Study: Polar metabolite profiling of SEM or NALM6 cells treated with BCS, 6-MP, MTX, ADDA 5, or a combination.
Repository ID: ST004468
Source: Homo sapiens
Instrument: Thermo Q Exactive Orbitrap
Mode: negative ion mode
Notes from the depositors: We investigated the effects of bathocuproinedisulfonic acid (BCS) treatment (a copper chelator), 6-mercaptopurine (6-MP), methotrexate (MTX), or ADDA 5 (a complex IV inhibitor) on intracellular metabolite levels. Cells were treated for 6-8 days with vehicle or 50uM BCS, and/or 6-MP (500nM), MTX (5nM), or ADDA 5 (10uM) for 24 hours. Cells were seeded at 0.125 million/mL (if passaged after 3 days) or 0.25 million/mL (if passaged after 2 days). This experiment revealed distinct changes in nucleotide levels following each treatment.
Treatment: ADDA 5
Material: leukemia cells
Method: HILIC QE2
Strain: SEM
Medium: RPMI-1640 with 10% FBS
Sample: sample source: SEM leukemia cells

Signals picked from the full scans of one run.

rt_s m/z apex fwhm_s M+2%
437 319.067 3.6e5 10 -
437 317.052 3.4e5 15 -
437 313.068 1.6e5 13 -
437 234.034 1.3e5 9 -
438 161.010 2.1e6 9 -
438 493.064 1.3e6 10 -
438 71.014 1.2e6 18 -
438 152.997 9.4e5 10 -
438 171.042 6.4e5 9 -
438 187.099 3.6e5 10 -
438 274.025 2.8e5 8 -
438 334.990 2.7e5 9 -
438 212.057 2.5e5 31 -
438 353.037 2.5e5 6 -
438 154.982 2.5e5 13 -
438 242.068 2.3e5 8 -
438 158.047 2.0e5 47 -
438 631.110 1.5e5 9 -
438 361.078 1.3e5 10 -
439 361.022 9.0e5 7 -
439 485.079 4.1e5 16 -
439 504.080 2.1e5 7 -
439 360.026 2.1e5 6 -
439 255.063 1.4e6 13 -
439 275.980 6.3e5 11 -
439 273.062 5.3e5 13 -
439 201.052 4.5e5 16 -
439 381.040 2.6e5 15 -
439 213.041 2.0e5 48 -
439 104.036 1.9e5 10 -
439 243.024 1.9e5 6 -
439 447.090 1.8e5 16 -
439 307.970 1.7e5 7 -
440 303.036 6.6e5 28 -
440 315.017 2.7e5 7 -
441 298.003 7.5e5 13 -
441 181.063 4.8e5 16 -
441 319.987 4.4e5 13 -
441 113.997 2.3e5 9 -
441 315.036 1.6e5 10 -
441 360.996 1.5e5 8 -
441 264.072 1.3e5 6 -
442 138.987 1.7e6 9 -
442 229.987 1.1e6 3 10
442 586.993 7.8e5 11 12
442 350.976 3.7e5 13 -
442 273.976 3.6e5 3 -
442 406.993 3.3e5 10 -
442 245.078 2.9e5 15 -
442 244.046 2.5e5 23 -
442 131.000 2.4e5 9 -
442 303.974 2.2e5 4 -
442 332.063 2.1e5 4 -
442 514.030 2.1e5 13 -
442 261.073 1.9e5 9 -
442 408.059 1.7e5 11 -
442 425.003 1.7e5 12 -
442 296.476 1.3e5 7 -
442 272.041 1.3e5 22 -
443 265.056 1.4e6 16 -
443 322.003 1.4e6 13 5
443 405.029 6.6e5 8 -
443 245.999 1.8e5 13 -
444 228.997 2.1e6 12 3
444 242.029 2.1e6 11 12
444 278.013 1.9e6 12 5
444 245.039 9.0e5 14 -
444 126.906 6.0e5 10 -
444 219.051 2.8e5 18 -
444 343.029 2.5e5 9 -
444 182.047 2.2e5 56 -
444 101.061 1.3e5 21 -
445 151.062 2.6e5 13 -
445 281.028 2.0e5 9 -
445 287.058 1.9e5 34 -
445 198.039 1.7e5 7 -
445 261.047 1.7e5 22 -
445 183.000 1.5e5 31 -
445 291.025 1.5e5 12 -
446 389.073 5.3e5 18 -
446 144.032 2.3e5 46 -
446 185.058 2.3e5 25 -
446 784.154 1.6e5 16 -
448 397.042 1.5e6 12 2
448 461.075 1.9e6 23 -
448 192.031 1.7e5 59 -
449 304.036 1.8e6 18 -
449 460.078 5.6e5 22 -
449 152.037 5.3e5 37 -
449 186.088 3.2e5 13 -
449 487.095 3.1e5 15 -
449 189.092 2.9e5 10 -
449 164.990 2.5e5 29 -
449 104.991 2.0e5 6 -
449 114.021 1.7e5 18 -
449 367.031 1.3e5 10 -
449 87.045 1.3e5 18 -
451 293.052 1.4e6 35 -
451 123.016 6.5e5 56 -
451 215.020 5.5e5 26 -
451 263.066 4.5e5 25 -
451 563.108 1.9e5 16 -
451 297.047 1.9e5 11 -
451 426.079 1.6e5 15 -
451 182.094 1.4e5 13 -
451 469.084 1.3e5 19 -
452 167.006 1.2e6 51 -
452 301.068 3.3e5 16 -
453 365.036 1.6e5 28 -
454 212.076 1.0e6 154 -
454 283.264 9.2e5 123 -
454 374.078 7.8e5 13 -
454 253.002 4.0e5 9 -
454 214.037 2.7e5 16 -
454 428.078 2.4e5 19 -
454 294.055 1.9e5 10 -
454 139.024 1.6e5 18 -
454 115.041 1.5e5 28 -
454 215.068 1.4e5 19 -
454 530.120 1.3e5 13 -
455 94.981 1.9e6 22 -
455 531.116 4.9e5 13 -
455 157.125 4.2e5 132 -
455 319.047 4.2e5 18 -
455 453.089 3.2e5 19 -
455 187.073 2.9e5 15 -
455 143.036 2.5e5 51 -
455 115.078 2.4e5 48 -
455 199.171 2.3e5 109 -
455 170.047 2.3e5 66 -
455 171.140 2.2e5 59 -
455 207.035 1.9e5 35 -
455 154.024 1.4e5 19 -
455 478.088 1.4e5 19 -
456 277.037 3.7e5 15 -
456 407.064 3.6e5 21 -
456 295.067 1.6e5 19 -
456 477.089 1.2e5 18 -
457 320.043 1.7e6 15 -
457 323.043 8.5e5 16 -
457 189.022 3.2e5 13 -
457 131.017 2.1e5 16 -
457 261.043 1.5e5 22 -
457 232.051 1.5e5 10 -
457 412.035 1.4e5 13 -
457 104.992 1.3e5 6 -
457 95.980 1.3e5 13 -
458 233.048 7.1e5 16 -
458 322.047 2.6e5 16 -
458 151.998 2.5e5 6 -
458 549.987 2.2e5 19 -
458 74.025 1.9e5 60 -
458 475.089 1.9e5 22 -
459 322.059 1.3e5 21 -
459 306.064 1.3e5 10 -
460 476.086 6.5e5 20 -
460 199.037 2.0e5 22 -
460 474.087 1.9e5 22 -
460 437.075 1.8e5 16 -
460 118.052 1.3e5 19 -
460 353.993 1.3e5 14 -
460 232.064 1.3e5 13 -
461 479.085 4.3e5 25 -
461 398.058 3.6e5 29 -
461 503.084 1.5e5 18 -
462 419.065 5.9e5 13 -
463 243.051 1.3e6 34 -
463 304.048 5.8e5 18 -
463 130.024 5.1e5 6 -
463 286.057 4.0e5 18 -
463 425.058 2.9e5 13 -
463 375.058 2.3e5 14 -
463 128.000 2.1e5 44 -
463 303.052 1.7e5 19 -
463 460.092 1.6e5 18 -
463 418.068 1.6e5 9 -
463 315.083 1.6e5 5 -
463 167.036 1.4e5 24 -
463 137.026 1.4e5 32 -
463 207.030 1.3e5 12 -
464 575.107 3.6e5 13 -
464 233.031 1.4e6 19 -
464 113.026 7.0e5 50 -
464 183.031 5.7e5 37 -
464 127.041 1.8e5 41 -
464 217.017 1.4e5 19 -
464 260.049 1.4e5 19 -
465 347.043 1.5e5 27 -
466 294.083 5.3e5 17 -
466 192.041 2.3e5 32 -
466 225.041 2.2e5 22 -
466 216.052 1.8e5 22 -
466 244.054 1.8e5 30 -
466 157.015 1.6e5 21 -
466 520.076 1.5e5 15 -
466 221.031 1.4e5 19 -
466 227.202 1.4e5 56 -
467 486.111 2.8e5 16 -
467 201.041 1.3e6 46 -
467 259.046 1.3e6 22 -
